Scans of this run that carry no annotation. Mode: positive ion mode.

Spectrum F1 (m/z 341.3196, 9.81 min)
95.083 (100), 109.100 (51), 81.069 (13), 110.099 (12), 97.100 (11), 123.109 (11), 83.082 (9), 93.067 (9), 281.275 (9), 79.052 (8), 95.041 (7), 96.088 (7), 91.052 (6), 121.102 (6), 137.127 (5), 282.280 (5), 101.095 (4), 148.037 (4)

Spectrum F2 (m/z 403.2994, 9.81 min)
113.059 (100), 120.078 (57), 125.018 (55), 166.085 (21), 321.282 (20), 133.973 (17), 93.068 (16), 148.960 (14), 109.099 (13), 95.049 (12), 223.015 (12)

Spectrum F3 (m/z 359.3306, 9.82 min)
95.084 (100), 109.099 (65), 123.114 (21), 81.068 (16), 96.087 (15), 111.114 (11), 97.101 (10), 281.278 (8), 137.132 (8), 110.103 (7), 93.066 (6), 263.273 (5), 82.072 (5), 83.084 (5), 79.053 (5), 91.049 (5), 282.289 (3), 221.227 (3), 124.118 (3), 107.080 (3), 299.288 (2), 77.038 (2), 165.162 (2)

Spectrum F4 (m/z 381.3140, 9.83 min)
113.058 (100), 95.048 (47), 131.084 (9), 239.202 (8), 303.263 (7), 105.069 (7), 145.099 (6), 221.185 (6), 285.257 (6), 119.085 (6), 133.098 (6), 114.061 (6), 135.116 (6), 109.099 (5), 121.098 (5), 225.187 (5), 95.082 (5), 159.117 (4), 135.081 (4), 207.175 (4), 107.046 (4), 103.038 (4), 109.065 (4), 117.068 (3), 247.234 (3), 147.117 (3), 149.132 (3), 139.071 (3)

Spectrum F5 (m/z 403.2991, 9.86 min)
113.058 (100), 137.059 (92), 95.048 (35), 177.088 (26), 125.018 (18), 115.962 (14), 163.073 (13), 87.041 (13), 114.062 (13), 147.112 (13), 321.275 (12), 239.200 (11), 178.095 (10), 138.058 (9), 91.042 (8), 191.109 (8), 93.067 (8), 177.983 (8), 150.099 (8), 378.238 (7), 95.082 (7), 343.263 (7), 116.972 (7), 109.099 (6), 192.105 (6), 225.183 (6), 285.252 (5), 137.128 (5)

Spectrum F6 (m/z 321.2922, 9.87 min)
113.058 (100), 95.049 (27), 95.083 (14), 105.069 (14), 145.100 (12), 109.098 (10), 239.208 (9), 135.115 (9), 137.056 (8), 225.185 (7), 114.060 (7), 133.101 (6), 147.117 (6), 191.173 (5), 137.090 (5)

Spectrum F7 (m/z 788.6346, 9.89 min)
184.072 (100), 403.278 (82), 404.282 (81), 250.175 (40), 405.287 (35), 236.161 (11), 185.075 (8), 266.175 (8), 221.170 (7), 406.288 (7), 251.182 (6), 178.119 (5), 164.104 (5), 125.020 (4), 206.152 (4), 237.159 (4), 192.138 (4), 248.158 (3), 409.326 (3), 786.584 (3), 220.168 (3), 362.301 (3), 222.186 (3), 408.306 (2)

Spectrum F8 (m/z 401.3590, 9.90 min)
137.058 (100), 177.090 (33), 191.105 (12), 163.074 (11), 138.062 (8), 109.063 (4), 178.094 (4), 151.074 (4), 149.095 (3)

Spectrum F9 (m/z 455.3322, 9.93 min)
173.020 (100), 174.024 (9), 175.036 (6), 165.088 (6), 85.027 (5), 437.298 (4), 133.100 (3), 305.270 (3), 179.106 (2), 176.039 (2)

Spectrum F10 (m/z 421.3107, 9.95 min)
136.039 (100), 177.091 (85), 137.055 (80), 331.214 (67), 152.034 (61), 313.204 (38), 400.332 (36), 138.064 (31), 178.093 (30), 95.082 (29), 332.217 (26), 154.051 (23), 401.330 (22), 236.087 (18), 175.076 (17), 260.122 (16), 419.292 (16), 150.067 (16), 110.061 (15), 361.260 (15), 123.112 (15), 139.070 (14), 153.038 (14), 108.040 (13), 223.077 (12), 232.092 (11), 204.065 (11), 180.026 (10)

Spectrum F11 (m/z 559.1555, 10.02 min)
225.065 (100), 287.005 (98), 357.063 (81), 223.059 (74), 301.064 (70), 358.055 (69), 299.043 (65), 300.054 (63), 226.031 (60), 123.118 (59), 557.372 (51), 302.057 (46), 123.037 (44), 209.079 (44), 359.052 (43), 279.272 (42), 355.073 (42), 313.171 (41), 456.746 (39)

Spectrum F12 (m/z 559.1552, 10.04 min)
225.049 (100), 357.065 (99), 301.058 (85), 226.042 (45), 299.058 (45), 227.040 (40), 224.064 (39), 300.062 (39), 286.010 (37), 223.061 (34), 288.009 (31), 287.006 (30), 358.064 (27), 285.010 (25), 302.064 (23), 282.044 (20), 355.074 (20), 281.047 (19), 268.991 (18), 207.031 (18), 209.030 (17), 356.060 (17), 270.977 (16), 374.107 (15), 209.075 (15), 371.105 (14), 309.211 (14), 305.018 (13)

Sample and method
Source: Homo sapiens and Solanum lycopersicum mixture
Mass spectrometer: maXis
Preparation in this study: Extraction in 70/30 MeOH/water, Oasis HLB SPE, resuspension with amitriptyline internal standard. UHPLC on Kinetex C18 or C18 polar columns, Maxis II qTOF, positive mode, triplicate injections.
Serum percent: 25
Extract: 70/30 methanol/water, SPE Oasis HLB
Material: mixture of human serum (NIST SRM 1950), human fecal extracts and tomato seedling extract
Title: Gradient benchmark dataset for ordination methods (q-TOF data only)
